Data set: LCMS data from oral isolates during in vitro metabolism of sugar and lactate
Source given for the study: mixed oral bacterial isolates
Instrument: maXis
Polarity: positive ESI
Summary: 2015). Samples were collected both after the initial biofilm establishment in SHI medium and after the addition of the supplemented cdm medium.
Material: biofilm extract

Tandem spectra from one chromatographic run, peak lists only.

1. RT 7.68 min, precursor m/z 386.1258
93.0503 | 7
106.0676 | 7
140.9417 | 7
156.0128 | 7
200.0872 | 7
202.0956 | 17
205.9249 | 7
213.1647 | 8
214.0822 | 12
228.1011 | 7
229.1086 | 29
230.1116 | 35
231.1215 | 19
232.1259 | 6
233.0880 | 6
238.0798 | 7
248.1188 | 7
268.1019 | 7
330.9297 | 7
338.0423 | 7
350.2599 | 6
386.1262 | 100

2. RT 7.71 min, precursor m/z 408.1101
117.9357 | 10
135.9944 | 10
147.1014 | 14
149.0803 | 8
167.0149 | 8
185.0662 | 17
186.9206 | 8
209.0318 | 9
232.0938 | 8
233.1034 | 9
266.1338 | 16
277.0620 | 10
279.1606 | 8
294.0039 | 8
294.2631 | 8
297.1620 | 14
321.1641 | 10
328.9523 | 10
355.2722 | 9
356.2683 | 8
364.6660 | 9
408.1110 | 100

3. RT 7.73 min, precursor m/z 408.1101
137.0164 | 12
151.0822 | 9
167.0560 | 8
171.1143 | 9
173.0807 | 8
178.1705 | 8
187.1462 | 9
207.0103 | 8
266.1308 | 21
267.1102 | 8
278.1504 | 9
294.1223 | 24
295.1161 | 8
347.0937 | 9
359.0993 | 11
360.2039 | 8
362.2480 | 8
388.1280 | 8
392.2275 | 8
393.1454 | 8
405.2195 | 9
408.1085 | 100

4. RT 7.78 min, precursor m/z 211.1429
98.0459 | 16
110.0704 | 13
112.0241 | 12
114.0919 | 12
116.0562 | 12
123.1230 | 13
130.9998 | 13
132.0954 | 18
133.0866 | 13
138.1214 | 12
155.1506 | 12
156.0682 | 15
167.0275 | 12
168.0829 | 12
178.1040 | 16
183.1508 | 12
193.9992 | 19
195.1177 | 29
200.0759 | 13
201.0923 | 12
209.1324 | 14
211.1442 | 100

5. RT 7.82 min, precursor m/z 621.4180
121.0671 | 4
175.0872 | 4
315.1960 | 4
331.9533 | 10
351.9576 | 6
364.0779 | 4
368.8994 | 4
391.9597 | 4
413.9803 | 8
414.9980 | 4
455.9838 | 4
456.0334 | 4
475.9883 | 5
477.9867 | 9
478.3716 | 4
507.2749 | 4
530.1241 | 4
540.0073 | 7
558.0203 | 8
559.1757 | 4
618.1917 | 6
621.4173 | 100

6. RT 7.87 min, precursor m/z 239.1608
111.9681 | 9
115.0583 | 9
125.0941 | 8
133.1027 | 5
157.9989 | 11
159.0526 | 12
159.1178 | 10
163.0259 | 9
163.9587 | 9
164.0428 | 7
165.1675 | 7
168.9730 | 8
179.0098 | 8
181.1172 | 7
184.0802 | 6
199.0201 | 7
219.2063 | 6
220.1698 | 7
223.0374 | 9
225.0370 | 6
237.1085 | 9
239.1602 | 100

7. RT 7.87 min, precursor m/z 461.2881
112.0860 | 16
163.0208 | 11
177.1132 | 13
184.0721 | 12
227.1383 | 11
230.1021 | 11
241.0923 | 13
245.0821 | 22
246.0875 | 14
247.1627 | 14
262.9546 | 16
291.1440 | 12
292.0945 | 23
293.1034 | 100
388.1473 | 14
401.1238 | 14
401.7332 | 13
406.2523 | 12
412.0588 | 14
423.0060 | 12
433.1818 | 16
461.2845 | 28

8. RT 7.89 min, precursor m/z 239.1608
109.1047 | 4
113.0582 | 6
135.9548 | 5
149.0072 | 3
151.1113 | 5
161.1326 | 3
176.8987 | 5
177.0151 | 5
178.0163 | 7
181.0154 | 5
181.1117 | 5
181.1572 | 4
193.0911 | 3
195.1212 | 5
198.9750 | 4
203.0193 | 4
205.1208 | 5
217.0686 | 3
219.1707 | 6
220.0575 | 4
224.0954 | 5
239.1615 | 100

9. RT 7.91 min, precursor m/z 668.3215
139.0832 | 15
195.0546 | 13
196.0554 | 13
199.1208 | 13
201.0667 | 17
204.9215 | 15
240.2377 | 14
263.9287 | 16
264.1129 | 64
292.1065 | 100
293.1143 | 21
302.9395 | 21
322.8722 | 14
325.2161 | 13
356.8945 | 12
359.1778 | 19
408.1132 | 16
429.9188 | 14
445.1794 | 13
450.8852 | 13
570.3979 | 18
630.2062 | 18

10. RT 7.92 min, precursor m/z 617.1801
133.0866 | 25
137.0046 | 26
175.1322 | 25
176.1382 | 23
207.0674 | 30
233.1738 | 36
268.9260 | 24
293.1419 | 25
305.1722 | 22
349.2597 | 30
351.2427 | 21
373.2342 | 22
429.1818 | 27
461.8550 | 22
498.1455 | 36
557.1688 | 100
559.1389 | 36
599.4371 | 39
601.0334 | 27
605.3015 | 22
614.1889 | 22
617.1823 | 51

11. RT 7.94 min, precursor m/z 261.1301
105.0689 | 12
107.0486 | 14
110.9525 | 13
117.0695 | 14
118.9526 | 12
131.0012 | 17
148.9057 | 11
151.0059 | 11
153.0213 | 14
166.0632 | 14
175.0952 | 12
177.0437 | 17
191.1105 | 13
213.1853 | 12
217.9281 | 17
227.0038 | 14
235.0440 | 12
238.9552 | 12
251.0713 | 14
259.2384 | 15
259.2736 | 13
261.1325 | 100

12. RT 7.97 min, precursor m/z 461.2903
119.0849 | 11
136.0943 | 11
143.0812 | 10
148.1232 | 14
211.0776 | 11
239.1643 | 11
251.2009 | 10
255.1704 | 13
257.1845 | 9
292.0970 | 10
293.1034 | 100
294.1021 | 18
295.1131 | 10
295.9530 | 9
300.9231 | 10
317.0839 | 11
405.1920 | 11
424.2138 | 11
425.3651 | 11
432.9095 | 10
441.2967 | 11
461.2900 | 16

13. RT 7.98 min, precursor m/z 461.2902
117.0651 | 8
121.1088 | 10
149.0949 | 9
156.0076 | 8
204.0464 | 8
236.9465 | 10
243.1198 | 17
256.8879 | 9
265.0609 | 10
292.0911 | 8
293.1042 | 100
294.1043 | 18
302.9402 | 8
315.2245 | 8
370.2068 | 9
371.2096 | 10
385.1847 | 8
432.9465 | 13
441.1336 | 8
451.1353 | 9
459.3439 | 12
461.2895 | 10

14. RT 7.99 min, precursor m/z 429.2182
120.0783 | 12
129.9612 | 12
133.0623 | 24
137.1282 | 13
185.0608 | 12
198.0875 | 13
203.1529 | 13
219.1065 | 13
220.1404 | 18
235.1720 | 16
239.1549 | 16
241.0185 | 20
267.0193 | 13
279.1241 | 12
285.2083 | 14
287.9645 | 11
300.9574 | 13
311.1365 | 13
327.1413 | 19
335.1504 | 14
400.1773 | 12
429.2162 | 100

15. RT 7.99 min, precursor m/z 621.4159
60.0014 | 21
187.9358 | 19
189.0084 | 17
271.9307 | 19
289.9414 | 22
290.9285 | 20
299.1495 | 22
343.1496 | 20
393.9724 | 24
405.0877 | 18
413.9720 | 26
415.9792 | 22
455.9930 | 35
466.9751 | 17
467.2973 | 19
475.9938 | 36
540.0076 | 32
558.0157 | 20
570.0457 | 18
618.1490 | 18
619.4024 | 95
621.4182 | 100

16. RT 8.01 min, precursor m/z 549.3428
107.9657 | 12
112.0460 | 10
237.1820 | 12
251.1277 | 13
274.2149 | 12
283.1805 | 21
304.9258 | 12
330.2188 | 10
331.1805 | 11
343.1588 | 21
362.1835 | 11
381.1545 | 100
382.1602 | 18
383.1582 | 10
389.2252 | 11
403.8479 | 10
476.3953 | 17
477.1202 | 10
499.2697 | 11
526.9112 | 11
547.2953 | 10
549.3416 | 15

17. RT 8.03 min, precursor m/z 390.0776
108.0415 | 18
120.0738 | 8
149.0139 | 9
156.0124 | 11
158.9673 | 10
177.0151 | 8
218.0480 | 11
231.1192 | 11
233.0614 | 9
235.0732 | 32
236.0734 | 20
237.0726 | 26
247.0834 | 9
269.9864 | 10
279.7849 | 10
296.9901 | 9
298.0325 | 11
309.1089 | 9
324.0874 | 12
329.1140 | 9
353.2348 | 9
390.0773 | 100

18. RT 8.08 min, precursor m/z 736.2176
132.0567 | 11
184.0705 | 9
237.1821 | 10
271.0101 | 8
275.0142 | 8
404.1117 | 9
529.1821 | 8
553.0372 | 9
570.1370 | 14
570.1685 | 8
572.1515 | 57
573.1584 | 11
587.1784 | 8
602.0626 | 7
612.1799 | 18
614.1606 | 100
615.1632 | 41
616.1662 | 8
632.1647 | 16
658.1898 | 20
705.0433 | 8
733.2594 | 8

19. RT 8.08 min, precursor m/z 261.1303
98.0597 | 12
114.9560 | 5
121.0628 | 9
151.0089 | 9
158.1114 | 14
162.0527 | 10
163.1326 | 9
164.0709 | 13
167.0251 | 9
176.9916 | 13
196.1866 | 12
200.0001 | 11
215.9778 | 13
245.2184 | 8
259.1130 | 9
259.1646 | 13
259.1902 | 7
261.1281 | 100

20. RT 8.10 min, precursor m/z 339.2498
95.0884 | 5
139.1116 | 5
160.9235 | 5
168.0415 | 6
181.0826 | 5
185.0715 | 6
188.0611 | 6
190.9895 | 5
233.1368 | 6
241.0400 | 6
253.0564 | 7
264.0616 | 5
265.2032 | 5
272.0486 | 6
282.2347 | 6
288.0858 | 7
295.1571 | 5
301.1366 | 6
306.1074 | 6
320.9146 | 6
337.2702 | 15
339.2505 | 100

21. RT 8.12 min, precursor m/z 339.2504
112.9928 | 5
131.0022 | 5
149.0156 | 7
152.8318 | 5
167.1176 | 5
167.1407 | 5
171.0597 | 5
222.9381 | 6
233.0608 | 5
257.0789 | 5
261.0882 | 4
297.0110 | 5
298.1598 | 5
305.9925 | 8
319.1441 | 4
319.2287 | 5
323.2085 | 4
336.0642 | 5
337.1075 | 5
337.2354 | 9
337.2793 | 7
339.2486 | 100

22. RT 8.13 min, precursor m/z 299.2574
97.1053 | 13
98.1030 | 14
115.0796 | 16
151.1163 | 13
165.1612 | 17
179.1775 | 14
193.1770 | 14
212.0835 | 16
218.0130 | 19
219.2063 | 14
239.1606 | 100
239.1957 | 17
240.1650 | 15
242.0192 | 14
245.2253 | 19
252.1159 | 18
253.9805 | 16
259.8882 | 14
263.2388 | 23
281.2546 | 15
283.1745 | 50
297.2886 | 14

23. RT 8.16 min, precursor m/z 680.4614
193.0939 | 26
268.7691 | 31
308.9307 | 28
320.9997 | 23
322.0120 | 23
337.1398 | 26
361.1586 | 31
361.1964 | 27
451.1724 | 29
476.1822 | 29
485.1561 | 31
513.2354 | 37
514.2320 | 24
522.8436 | 31
567.3209 | 24
573.2028 | 24
597.0237 | 37
623.0752 | 25
629.3383 | 27
657.1936 | 23
660.4830 | 27
680.4641 | 100

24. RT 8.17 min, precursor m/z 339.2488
149.0145 | 14
169.0245 | 10
175.0633 | 9
177.8625 | 12
205.1209 | 9
219.0943 | 9
223.1768 | 9
227.9688 | 10
235.1319 | 9
239.1606 | 11
257.2444 | 9
266.7785 | 10
281.1799 | 12
295.1567 | 9
297.3362 | 9
300.8913 | 9
337.1033 | 10
337.1617 | 9
337.1973 | 11
337.2347 | 39
337.2630 | 20
339.2510 | 100

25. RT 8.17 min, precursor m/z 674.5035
117.0902 | 25
135.0893 | 20
149.0097 | 19
157.1154 | 21
175.1269 | 53
257.0085 | 19
259.9265 | 19
285.1238 | 29
287.1583 | 21
373.0880 | 18
375.2221 | 20
513.1342 | 21
544.0366 | 19
545.1547 | 19
582.2527 | 20
588.1678 | 19
616.1812 | 27
657.4760 | 22
658.4858 | 21
659.4343 | 21
660.4337 | 19
674.4974 | 100

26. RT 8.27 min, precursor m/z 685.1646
288.2036 | 7
314.1483 | 7
354.1509 | 8
360.1167 | 7
457.2522 | 7
500.1714 | 7
513.2375 | 7
521.1353 | 25
522.1421 | 7
539.1353 | 10
540.1639 | 10
558.1723 | 7
588.8190 | 7
594.1661 | 11
626.1616 | 8
654.1684 | 12
656.1669 | 100
657.1699 | 47
658.1667 | 16
681.4631 | 9
682.4713 | 7
685.1550 | 7

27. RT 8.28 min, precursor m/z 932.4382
270.0550 | 6
307.8555 | 5
333.0568 | 6
444.1148 | 7
467.7994 | 7
472.1349 | 6
519.8842 | 6
531.8506 | 8
550.7669 | 6
557.1724 | 7
614.1892 | 11
616.1761 | 100
617.0756 | 6
617.1793 | 51
617.2569 | 6
618.1808 | 9
634.2653 | 7
695.0856 | 5
695.1432 | 6
773.8560 | 5
803.6518 | 6
926.6410 | 7

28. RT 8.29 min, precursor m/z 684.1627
132.0523 | 9
147.0916 | 5
234.1909 | 5
499.1486 | 10
500.1595 | 6
513.2276 | 7
519.1483 | 5
521.1367 | 16
522.1389 | 12
539.1533 | 10
546.1021 | 6
557.1724 | 6
579.1440 | 7
594.1725 | 6
612.1719 | 5
638.1602 | 9
656.1690 | 100
657.1669 | 46
658.1675 | 24
681.4630 | 5
682.4807 | 7
684.1641 | 11

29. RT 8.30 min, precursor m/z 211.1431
59.0809 | 14
98.0571 | 10
107.9326 | 11
112.0270 | 12
114.0879 | 10
127.0826 | 10
130.9979 | 18
135.0777 | 9
138.0490 | 9
151.1529 | 11
151.9384 | 11
156.0855 | 12
164.9938 | 12
172.0072 | 10
174.9450 | 10
183.1485 | 11
189.0053 | 14
194.0003 | 12
194.1257 | 10
195.1229 | 18
209.2097 | 12
211.1432 | 100

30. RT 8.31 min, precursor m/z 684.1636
498.1495 | 5
499.1547 | 5
521.1396 | 12
522.1475 | 10
539.1552 | 11
540.1575 | 6
553.1791 | 4
568.9182 | 5
593.1486 | 6
594.1689 | 12
596.1596 | 5
613.1789 | 5
626.1762 | 6
655.1825 | 5
656.1696 | 100
657.1724 | 61
658.1697 | 15
680.4630 | 5
681.4655 | 6
682.1633 | 5
682.4664 | 5
684.1588 | 15

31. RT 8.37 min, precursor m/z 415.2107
91.0553 | 13
107.0814 | 15
119.0846 | 100
120.0870 | 40
136.0833 | 13
147.1110 | 12
155.9913 | 11
160.0370 | 14
160.0798 | 15
161.0799 | 14
171.0519 | 12
175.0267 | 12
235.2602 | 18
245.1187 | 13
291.1509 | 12
297.2372 | 13
341.0279 | 13
353.2017 | 12
373.2421 | 13
395.1266 | 12
397.1801 | 14
415.2168 | 15

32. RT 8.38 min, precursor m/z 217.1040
111.0090 | 9
111.1159 | 13
123.1166 | 9
145.0664 | 10
145.0903 | 13
149.0634 | 8
171.9294 | 12
174.9795 | 9
175.9908 | 8
178.9729 | 13
185.1149 | 8
189.1014 | 11
194.1067 | 6
194.9690 | 12
197.9365 | 10
201.1095 | 10
215.1287 | 10
217.1054 | 100

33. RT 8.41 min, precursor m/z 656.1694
175.1319 | 6
233.1765 | 5
237.1793 | 5
402.1524 | 6
437.2248 | 6
441.2800 | 6
517.4677 | 6
543.1365 | 6
544.6735 | 6
555.1637 | 7
555.2393 | 6
557.1624 | 45
558.1692 | 20
613.1475 | 7
613.3346 | 5
614.1848 | 5
615.1817 | 5
616.1771 | 100
616.2675 | 6
617.1829 | 53
618.1821 | 6
656.1732 | 14

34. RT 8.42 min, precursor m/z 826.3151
151.0091 | 8
235.0715 | 11
273.1123 | 9
303.1238 | 10
307.1242 | 8
311.1437 | 7
437.1921 | 7
492.8593 | 7
605.0620 | 11
614.1895 | 18
614.2081 | 13
614.9850 | 8
615.1742 | 8
615.6655 | 7
616.1748 | 100
617.1811 | 89
618.1835 | 8
635.1773 | 13
666.9139 | 11
703.5986 | 8
712.0874 | 8
812.3617 | 11

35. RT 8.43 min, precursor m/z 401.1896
136.0741 | 13
150.0946 | 11
164.1051 | 14
172.9394 | 12
204.0181 | 12
221.1701 | 24
222.1783 | 12
256.1334 | 12
259.0144 | 12
271.1576 | 13
285.1381 | 31
286.1382 | 13
300.9885 | 12
319.0728 | 13
329.1508 | 11
347.0865 | 10
382.0776 | 12
383.1859 | 11
398.2985 | 15
399.2672 | 13
399.3071 | 11
401.1875 | 100

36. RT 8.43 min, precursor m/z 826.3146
154.1176 | 7
382.8940 | 7
437.1865 | 16
438.1866 | 9
494.1972 | 10
497.8676 | 11
558.1616 | 9
559.1743 | 8
598.6874 | 7
614.1706 | 7
615.0439 | 9
616.1776 | 100
616.2546 | 9
617.1796 | 29
618.1797 | 9
619.1879 | 9
620.7861 | 9
634.1865 | 7
635.1910 | 7
655.1072 | 10
684.9875 | 8
736.1536 | 8

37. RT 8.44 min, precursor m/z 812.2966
184.0724 | 9
355.0201 | 6
488.0035 | 6
512.1810 | 8
557.1542 | 10
558.1170 | 7
558.1828 | 14
573.9848 | 7
575.8867 | 6
615.1881 | 6
616.1793 | 100
617.1837 | 54
618.1882 | 9
619.8008 | 6
621.1477 | 6
634.1926 | 8
635.1630 | 6
648.0689 | 7
675.1479 | 6
692.1863 | 6
724.2603 | 6
779.6417 | 7

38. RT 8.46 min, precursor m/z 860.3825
268.1576 | 8
390.8471 | 9
485.8843 | 8
497.2513 | 7
557.1657 | 7
559.1696 | 7
605.1645 | 8
616.0402 | 8
616.1767 | 100
616.2892 | 8
616.3363 | 10
617.1756 | 67
617.2793 | 10
618.1768 | 14
623.0765 | 8
634.1855 | 10
635.1959 | 7
662.1989 | 7
699.4176 | 7
727.0664 | 8
807.9365 | 8
827.6746 | 7

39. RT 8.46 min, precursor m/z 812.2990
184.0732 | 7
187.1137 | 4
335.1032 | 7
356.1447 | 6
452.9655 | 5
453.1898 | 4
522.1404 | 5
526.1729 | 5
552.8508 | 5
557.1577 | 9
558.1636 | 8
614.1702 | 13
616.1754 | 100
617.1794 | 32
618.1786 | 13
619.1766 | 5
622.6995 | 5
625.0779 | 4
657.1951 | 5
721.0432 | 5
751.1211 | 4
764.1331 | 5

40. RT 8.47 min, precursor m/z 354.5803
91.0516 | 37
120.0849 | 45
164.0837 | 40
169.1826 | 39
170.9923 | 42
171.0625 | 39
189.0194 | 35
212.1417 | 35
254.0588 | 40
260.9568 | 36
300.9368 | 46
303.2241 | 35
310.0995 | 42
318.1183 | 44
331.0832 | 47
333.0648 | 45
336.7355 | 39
336.8887 | 50
337.0744 | 75
345.0869 | 47
346.0778 | 100
351.9440 | 35

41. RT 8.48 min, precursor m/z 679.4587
141.9870 | 13
165.0605 | 9
397.2161 | 9
439.2025 | 10
459.2872 | 10
519.1403 | 16
521.1396 | 22
530.2436 | 10
557.1545 | 24
558.1622 | 22
559.1754 | 18
611.5779 | 12
616.1759 | 70
617.1788 | 100
618.1858 | 34
619.1722 | 14
638.1725 | 15
654.1702 | 52
656.1709 | 54
673.6145 | 11
677.4446 | 33
679.4620 | 19

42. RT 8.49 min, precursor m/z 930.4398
116.0564 | 5
214.1268 | 3
557.1799 | 4
614.1776 | 14
615.1891 | 4
615.9661 | 5
616.1765 | 100
616.2508 | 4
617.1757 | 40
617.5360 | 4
617.8720 | 4
618.1794 | 21
634.1798 | 6
635.1832 | 4
648.9547 | 5
664.1800 | 4
690.1375 | 5
700.1221 | 4
701.1271 | 4
833.1165 | 4
927.1086 | 4
927.2054 | 4

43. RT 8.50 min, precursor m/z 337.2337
95.0864 | 11
107.9616 | 9
131.0011 | 21
150.8452 | 9
187.0320 | 11
190.1167 | 10
193.0831 | 10
211.1004 | 8
213.1155 | 12
224.9476 | 11
239.2285 | 9
255.2145 | 12
257.2542 | 9
264.0615 | 9
265.1351 | 12
291.1169 | 13
294.8497 | 15
303.1511 | 8
318.0648 | 12
323.0656 | 14
335.2164 | 18
337.2367 | 100

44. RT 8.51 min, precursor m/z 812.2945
184.0690 | 7
209.0058 | 7
244.1082 | 7
277.0916 | 8
381.2616 | 8
492.7923 | 7
516.9696 | 7
555.4240 | 9
557.1666 | 8
558.1622 | 10
558.1990 | 10
614.1687 | 8
615.1821 | 7
616.1742 | 100
617.1824 | 45
618.1723 | 11
635.2175 | 8
665.1635 | 7
691.1818 | 7
714.0770 | 8
728.3634 | 8
748.5400 | 7

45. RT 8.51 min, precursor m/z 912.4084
194.9216 | 9
226.9707 | 9
265.1351 | 10
331.0575 | 14
428.0460 | 13
479.8424 | 10
488.0817 | 9
539.1517 | 11
597.4617 | 10
599.2269 | 12
616.1744 | 100
617.1790 | 50
618.1848 | 10
627.1714 | 14
630.1671 | 12
635.1874 | 9
678.1102 | 10
728.1327 | 11
796.1185 | 10
826.0216 | 9
852.7624 | 12
874.9885 | 9

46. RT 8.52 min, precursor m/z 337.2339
107.9657 | 5
129.9927 | 5
131.0010 | 6
141.0196 | 6
151.0063 | 6
159.1178 | 5
206.9301 | 5
207.0216 | 4
217.1420 | 4
232.0905 | 4
247.1739 | 6
254.9921 | 4
260.1093 | 5
263.0016 | 4
263.0771 | 6
274.0258 | 6
294.1059 | 4
298.0774 | 4
315.0688 | 5
319.2250 | 4
331.1189 | 5
337.2341 | 100

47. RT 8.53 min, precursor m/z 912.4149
115.0391 | 7
192.9421 | 8
343.1271 | 8
410.2650 | 7
558.1687 | 6
591.1516 | 6
614.1758 | 10
616.1763 | 100
616.2578 | 9
617.1776 | 32
618.1811 | 13
619.1704 | 6
656.1854 | 7
674.1761 | 7
690.1602 | 8
697.8823 | 7
775.0236 | 6
777.3942 | 11
806.0491 | 6
826.4155 | 9
908.9354 | 6
909.3910 | 7

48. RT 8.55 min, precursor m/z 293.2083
102.0926 | 14
122.0665 | 20
133.1004 | 15
149.0972 | 11
158.9649 | 12
178.9513 | 13
185.0417 | 12
209.0201 | 13
213.9055 | 14
216.9956 | 12
223.1324 | 13
229.1983 | 11
231.1194 | 11
231.8272 | 13
247.1146 | 11
251.2411 | 17
271.1147 | 11
275.2047 | 14
277.2173 | 12
291.1406 | 11
291.2288 | 14
293.2076 | 100

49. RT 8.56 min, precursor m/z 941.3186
173.0806 | 11
314.2718 | 10
338.2397 | 10
359.2234 | 10
558.1726 | 9
571.6099 | 11
604.1615 | 11
614.1806 | 12
615.1841 | 13
616.0541 | 10
616.1752 | 100
616.2614 | 10
616.7599 | 10
617.1807 | 53
618.1744 | 13
621.3936 | 10
705.1590 | 10
793.0587 | 10
862.1750 | 10
863.1677 | 11
899.1448 | 11
904.2906 | 12

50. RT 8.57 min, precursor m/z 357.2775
147.1206 | 26
150.1331 | 21
167.0558 | 23
185.1309 | 25
187.1488 | 33
223.9557 | 21
225.1145 | 23
240.2380 | 26
275.1986 | 23
322.2263 | 25
325.2991 | 34
336.0678 | 25
336.6730 | 23
337.0770 | 22
337.2423 | 22
338.0788 | 24
345.0672 | 28
346.0731 | 100
352.0144 | 27
353.0670 | 26
355.0891 | 28
357.2754 | 33

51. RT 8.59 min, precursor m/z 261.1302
107.0486 | 11
119.0436 | 10
147.0388 | 9
149.0100 | 13
163.1454 | 8
165.1651 | 8
167.0894 | 9
201.1179 | 11
204.0634 | 11
213.1127 | 15
219.1035 | 10
220.0491 | 12
249.1001 | 13
252.9995 | 5
259.0047 | 9
259.1669 | 16
261.1306 | 100

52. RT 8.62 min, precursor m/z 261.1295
130.9989 | 9
136.0802 | 10
149.0100 | 14
151.0163 | 14
154.0731 | 13
155.1038 | 8
159.1130 | 10
164.0838 | 13
167.0740 | 8
169.0237 | 10
183.9617 | 12
198.9529 | 9
199.1341 | 10
217.1335 | 10
223.8965 | 8
224.0482 | 8
225.9477 | 6
229.1443 | 11
241.0678 | 10
241.9081 | 9
258.2342 | 9
261.1295 | 100

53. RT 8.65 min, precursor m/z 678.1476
179.1429 | 8
184.0722 | 10
233.1276 | 8
256.9323 | 9
324.8976 | 7
392.1212 | 9
424.5162 | 9
472.7706 | 8
497.1355 | 8
498.1471 | 12
498.8968 | 8
557.1577 | 26
558.1642 | 13
558.6990 | 8
571.5769 | 8
616.1755 | 100
617.1782 | 66
618.1835 | 28
619.1982 | 13
635.1788 | 8
656.1715 | 15
663.2255 | 8

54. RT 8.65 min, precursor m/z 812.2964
158.9574 | 16
159.1380 | 15
222.1418 | 14
237.0871 | 17
267.1134 | 16
299.1012 | 13
407.9331 | 15
465.1336 | 14
557.1551 | 20
558.1588 | 27
614.1850 | 27
615.1781 | 18
616.1750 | 100
617.1772 | 35
618.1681 | 23
618.1995 | 16
619.1536 | 18
648.3416 | 14
665.6764 | 23
678.1880 | 14
794.0166 | 18
797.4654 | 17

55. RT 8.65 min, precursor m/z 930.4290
217.1070 | 7
275.7003 | 7
305.0856 | 6
308.1384 | 7
469.2328 | 6
541.4252 | 6
604.1129 | 8
614.1787 | 22
615.1829 | 9
616.1752 | 100
616.2666 | 7
617.1781 | 46
617.2651 | 6
618.1824 | 16
634.1871 | 6
634.3160 | 7
663.3498 | 7
664.3640 | 7
670.8204 | 6
696.7120 | 7
721.0104 | 9
748.5618 | 9

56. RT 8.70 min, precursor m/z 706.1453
72.9581 | 9
104.1093 | 10
117.9962 | 9
168.0803 | 10
184.0725 | 100
184.1048 | 11
185.0758 | 15
579.1402 | 10
616.1843 | 18
616.2722 | 9
617.1697 | 13
628.4972 | 9
628.6018 | 9
659.0311 | 10
673.0215 | 11
675.1679 | 13
676.1608 | 10
678.1425 | 20
679.1564 | 31
699.1443 | 12
703.5754 | 24
704.5748 | 11

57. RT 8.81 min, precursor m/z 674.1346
152.0023 | 9
184.0695 | 7
204.1060 | 9
239.1579 | 7
312.1224 | 7
324.9980 | 8
334.8846 | 8
343.1183 | 7
450.1433 | 8
555.1758 | 11
557.1579 | 17
557.2294 | 9
558.1639 | 8
559.1714 | 7
614.1808 | 10
615.1720 | 11
616.1764 | 100
617.1804 | 29
618.1816 | 23
629.2245 | 7
634.1885 | 13
656.1589 | 7

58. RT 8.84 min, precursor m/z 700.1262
115.0328 | 12
125.0097 | 12
184.0725 | 100
188.9810 | 14
265.8770 | 12
293.2374 | 16
450.0252 | 13
454.2481 | 12
504.1457 | 14
523.0671 | 12
545.9355 | 12
557.1637 | 19
563.5259 | 12
600.0449 | 12
604.1592 | 12
615.7881 | 13
617.1874 | 17
655.0305 | 13
678.2306 | 16
688.1541 | 24
690.1518 | 17
700.1362 | 25

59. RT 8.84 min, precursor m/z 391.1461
101.9481 | 14
106.9663 | 12
116.0692 | 14
142.9384 | 18
149.0236 | 12
158.9600 | 12
167.0334 | 14
167.0421 | 14
199.7669 | 13
216.9694 | 15
253.1038 | 15
265.8932 | 18
277.1811 | 12
296.0081 | 15
320.2490 | 15
355.1353 | 13
373.1304 | 27
373.3036 | 14
389.0254 | 12
389.2254 | 12
389.2890 | 30
391.1413 | 100

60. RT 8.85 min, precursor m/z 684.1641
275.1758 | 7
328.8045 | 7
343.1258 | 7
417.3504 | 5
477.2161 | 5
521.1375 | 10
522.1464 | 6
523.1479 | 5
533.0028 | 5
579.1350 | 5
582.1769 | 6
591.3310 | 5
612.1816 | 5
627.1868 | 5
633.1103 | 5
640.1979 | 5
655.2032 | 6
656.1693 | 100
656.2689 | 10
657.1725 | 28
658.1729 | 10
684.1655 | 5

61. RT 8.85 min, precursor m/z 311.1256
107.0856 | 12
109.0654 | 14
121.0803 | 12
141.0480 | 10
142.9375 | 27
144.8892 | 10
154.0237 | 11
155.0617 | 10
156.0813 | 12
157.0808 | 10
163.1047 | 11
173.0572 | 9
245.1002 | 10
250.9326 | 9
257.0695 | 16
277.1746 | 10
284.1483 | 12
297.1757 | 10
309.1268 | 10
309.1362 | 10
309.2038 | 20
311.1250 | 100

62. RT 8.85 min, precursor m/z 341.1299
95.0477 | 12
109.0841 | 12
109.0987 | 11
136.9203 | 14
139.9594 | 12
149.0998 | 12
154.9337 | 38
156.9612 | 11
162.0123 | 13
172.9421 | 12
174.9729 | 14
190.9514 | 32
198.8660 | 11
208.9657 | 16
257.2161 | 12
303.1686 | 11
305.1152 | 14
318.1642 | 11
323.1706 | 17
325.8229 | 11
339.2478 | 100
341.1306 | 51

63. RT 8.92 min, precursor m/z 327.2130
98.0597 | 6
109.0965 | 5
117.0930 | 7
150.1014 | 4
165.0219 | 5
165.0909 | 4
196.9027 | 6
200.1519 | 5
201.9615 | 7
202.9516 | 4
211.0685 | 5
223.1384 | 6
232.1299 | 4
233.1032 | 5
255.0651 | 4
261.1556 | 4
278.9611 | 4
291.1711 | 5
299.2455 | 5
311.1300 | 13
325.1791 | 7
327.2136 | 100
